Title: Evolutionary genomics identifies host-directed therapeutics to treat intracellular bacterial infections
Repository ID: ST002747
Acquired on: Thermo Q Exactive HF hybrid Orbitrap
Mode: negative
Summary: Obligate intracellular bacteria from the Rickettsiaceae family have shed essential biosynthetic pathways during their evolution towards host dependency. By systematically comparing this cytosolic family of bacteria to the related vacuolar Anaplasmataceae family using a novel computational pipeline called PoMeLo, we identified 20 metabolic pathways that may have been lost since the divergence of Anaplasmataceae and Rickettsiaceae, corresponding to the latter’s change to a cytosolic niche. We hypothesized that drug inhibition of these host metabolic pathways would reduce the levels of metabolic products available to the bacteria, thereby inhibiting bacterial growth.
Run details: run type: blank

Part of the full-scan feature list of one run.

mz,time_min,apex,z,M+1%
85.0295,1.04,9.1e4,-,-
102.9335,1.04,9.1e4,-,-
348.8591,1.04,9.0e4,-,-
143.9518,1.04,8.3e4,-,-
480.8112,1.04,7.8e4,-,-
127.8701,1.04,6.9e4,-,-
162.8467,1.04,6.8e4,-,-
218.9633,1.04,6.7e4,-,-
123.0563,1.04,6.5e4,-,-
217.8654,1.04,6.4e4,-,-
124.8945,1.04,6.3e4,-,-
230.8819,1.04,6.1e4,-,-
202.9288,1.04,6.1e4,-,-
160.9140,1.04,6.0e4,-,-
248.8872,1.04,5.8e4,-,-
490.7952,1.04,5.3e4,-,-
421.7970,1.04,5.3e4,-,-
125.8729,1.04,5.1e4,-,-
452.8157,1.04,5.0e4,-,-
470.7827,1.04,4.9e4,-,-
152.0352,1.05,2.7e5,-,-
327.1451,1.05,2.6e5,-,-
299.2591,1.05,2.5e5,-,-
227.1653,1.05,2.5e5,-,-
321.2104,1.05,2.5e5,-,-
287.1500,1.05,2.4e5,-,-
249.9423,1.05,1.9e5,-,-
307.1947,1.05,1.7e5,-,-
258.9158,1.05,1.7e5,-,-
91.0051,1.05,1.6e5,-,-
241.1809,1.05,1.5e5,-,-
148.0515,1.05,1.0e5,-,-
114.0195,1.05,9.7e4,-,-
344.2807,1.05,9.3e4,-,-
134.8931,1.05,7.9e4,-,-
128.9595,1.05,6.7e4,-,-
447.7452,1.05,6.3e4,-,-
467.8025,1.05,6.3e4,-,-
99.0087,1.05,6.1e4,-,-
116.0253,1.05,5.9e4,-,-
439.8075,1.05,5.8e4,-,-
255.1966,1.05,5.8e4,-,-
113.0074,1.05,5.8e4,-,-
197.0204,1.05,5.7e4,-,-
227.1288,1.05,5.1e5,-,-
268.0683,1.05,4.5e5,-,-
140.9860,1.05,2.4e5,-,-
297.2434,1.05,2.1e5,-,-
90.9874,1.05,1.9e5,-,-
68.0141,1.05,1.2e5,-,-
118.0410,1.05,8.9e4,-,-
100.0040,1.05,8.4e4,-,-
137.0355,1.05,8.3e4,-,-
297.1706,1.05,7.6e4,-,-
157.1233,1.05,7.4e4,-,-
296.0323,1.05,7.2e4,-,-
359.1324,1.05,7.1e4,-,-
273.1343,1.05,6.8e4,-,-
283.1128,1.05,6.6e4,-,-
366.8572,1.05,5.1e4,-,-
439.1090,1.06,1.6e5,-,-
195.1390,1.06,7.1e4,-,-
376.8124,1.06,5.4e4,-,-
109.0406,1.07,5.2e5,-,-
183.0044,1.07,2.4e5,-,-
281.1162,1.07,1.7e5,-,-
323.0135,1.07,1.2e5,-,-
193.1597,1.07,1.0e5,-,-
480.1126,1.07,1.0e5,-,-
285.2433,1.07,9.8e4,-,-
238.8581,1.07,6.8e4,-,-
80.0254,1.07,6.7e4,-,-
72.9931,1.07,5.6e4,-,-
122.0359,1.07,4.8e5,-,-
106.0410,1.07,3.4e5,-,-
115.0400,1.07,3.2e5,-,-
239.1288,1.07,3.1e5,-,-
95.0251,1.07,3.1e5,-,-
148.0705,1.07,3.0e5,-,-
323.1897,1.07,3.0e5,-,-
80.9749,1.07,2.1e5,-,-
141.8679,1.07,2.0e5,-,-
209.1546,1.07,1.9e5,-,-
265.8752,1.07,1.9e5,-,-
249.1495,1.07,1.8e5,-,-
185.8656,1.07,1.3e5,-,-
327.2541,1.07,1.2e5,-,-
96.9596,1.07,1.2e5,-,-
143.8650,1.07,1.1e5,-,-
82.9719,1.07,1.1e5,-,-
184.0072,1.07,8.4e4,-,-
144.0454,1.07,7.9e4,-,-
91.0002,1.07,7.5e4,-,-
205.0093,1.07,5.5e4,-,-
185.0455,1.08,3.2e5,-,-
271.2277,1.08,3.0e5,1,15
191.8550,1.08,1.9e5,-,-
142.0508,1.08,5.8e4,-,-
353.0045,1.08,5.6e4,-,-
452.0815,1.09,5.1e5,1,23
